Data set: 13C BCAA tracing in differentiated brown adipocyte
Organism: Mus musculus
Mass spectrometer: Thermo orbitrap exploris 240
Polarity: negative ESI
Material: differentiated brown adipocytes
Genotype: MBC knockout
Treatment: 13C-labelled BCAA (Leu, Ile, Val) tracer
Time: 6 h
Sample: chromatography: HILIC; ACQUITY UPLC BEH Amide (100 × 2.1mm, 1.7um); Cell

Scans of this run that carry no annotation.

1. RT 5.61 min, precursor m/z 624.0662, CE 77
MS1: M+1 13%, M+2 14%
79.9574 : 479, 124.0075 : 1000, 249.0222 : 293

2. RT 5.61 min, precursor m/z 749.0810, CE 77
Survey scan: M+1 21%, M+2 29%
79.9574 : 530, 124.0074 : 1000, 249.0221 : 592

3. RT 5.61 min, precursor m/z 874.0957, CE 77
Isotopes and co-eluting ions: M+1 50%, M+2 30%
124.0075 : 1000, 249.0222 : 585, 499.0515 : 63

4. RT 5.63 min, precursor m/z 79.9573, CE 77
79.9574 : 1000

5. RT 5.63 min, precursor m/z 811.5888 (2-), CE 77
182.3727 : 43, 249.0219 : 1000, 271.0040 : 313, 272.9992 : 47, 315.6393 : 47, 374.0354 : 43, 381.7909 : 42, 411.9841 : 163, 413.9785 : 234, 421.3348 : 41, 432.3482 : 44, 433.9746 : 43, 446.7703 : 51, 499.0507 : 523, 560.9796 : 49, 624.0674 : 170, 829.1331 : 43

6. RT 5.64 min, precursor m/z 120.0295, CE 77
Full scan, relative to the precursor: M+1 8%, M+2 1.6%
57.0257 : 70, 58.0290 : 62, 75.0362 : 957, 76.0396 : 1000, 79.9574 : 468, 120.0295 : 118

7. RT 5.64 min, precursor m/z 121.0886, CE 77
76.0396 : 7, 121.0886 : 1000

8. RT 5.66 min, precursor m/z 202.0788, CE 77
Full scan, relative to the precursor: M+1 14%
59.0139 : 122, 121.0885 : 1000

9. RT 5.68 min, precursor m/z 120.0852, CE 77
57.0257 : 58, 58.0290 : 66, 75.0362 : 934, 76.0396 : 1000, 120.0852 : 968

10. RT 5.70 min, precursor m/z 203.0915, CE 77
59.0139 : 186, 121.0885 : 1000

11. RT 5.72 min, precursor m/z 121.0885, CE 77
76.0396 : 19, 121.0886 : 1000

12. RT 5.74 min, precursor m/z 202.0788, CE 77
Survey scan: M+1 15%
57.9058 : 43, 59.0139 : 570, 60.0654 : 44, 87.0563 : 47, 121.0886 : 1000, 147.0228 : 43, 174.9929 : 117, 177.0513 : 40, 178.0723 : 42

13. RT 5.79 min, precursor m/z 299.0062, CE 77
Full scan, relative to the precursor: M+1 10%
59.0139 : 796, 174.9924 : 341, 217.0031 : 1000

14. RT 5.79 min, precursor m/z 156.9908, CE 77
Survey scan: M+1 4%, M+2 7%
59.0139 : 1000, 112.9225 : 70

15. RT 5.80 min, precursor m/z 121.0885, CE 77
76.0396 : 20, 121.0886 : 1000

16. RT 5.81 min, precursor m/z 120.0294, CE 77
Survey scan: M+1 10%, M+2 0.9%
57.0256 : 64, 58.0291 : 70, 61.9883 : 231, 75.0362 : 1000, 76.0396 : 979, 120.0295 : 137

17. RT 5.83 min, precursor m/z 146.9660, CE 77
61.9883 : 1000

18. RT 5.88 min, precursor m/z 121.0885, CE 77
61.9883 : 6, 76.0396 : 17, 121.0886 : 1000

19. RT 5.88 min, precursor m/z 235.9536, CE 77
59.0139 : 563, 61.9884 : 1000, 121.0408 : 249, 179.1194 : 61

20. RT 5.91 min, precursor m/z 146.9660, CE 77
61.9883 : 1000

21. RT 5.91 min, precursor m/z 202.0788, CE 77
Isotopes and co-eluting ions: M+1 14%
59.0138 : 1000, 97.9434 : 76, 121.0884 : 344, 191.7841 : 76

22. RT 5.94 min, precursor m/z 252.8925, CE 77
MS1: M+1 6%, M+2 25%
57.9756 : 62, 59.0139 : 1000

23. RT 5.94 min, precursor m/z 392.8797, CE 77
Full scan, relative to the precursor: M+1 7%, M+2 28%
59.0139 : 1000, 156.9909 : 185

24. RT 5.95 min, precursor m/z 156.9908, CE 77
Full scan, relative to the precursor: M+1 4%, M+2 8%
59.0139 : 1000

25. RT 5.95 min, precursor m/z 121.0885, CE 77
78.9670 : 10, 121.0886 : 1000

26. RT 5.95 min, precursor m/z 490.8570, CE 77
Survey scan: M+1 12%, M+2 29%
59.0138 : 1000, 156.9908 : 404, 294.9032 : 43

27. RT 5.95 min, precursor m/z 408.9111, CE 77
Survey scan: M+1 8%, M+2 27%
59.0138 : 1000, 156.9908 : 359

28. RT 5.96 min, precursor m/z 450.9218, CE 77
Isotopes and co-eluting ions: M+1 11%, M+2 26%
59.0139 : 1000, 156.9909 : 511

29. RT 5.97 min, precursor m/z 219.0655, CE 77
59.0139 : 43, 121.0886 : 1000

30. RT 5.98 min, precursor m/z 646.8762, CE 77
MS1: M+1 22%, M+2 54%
156.9908 : 1000
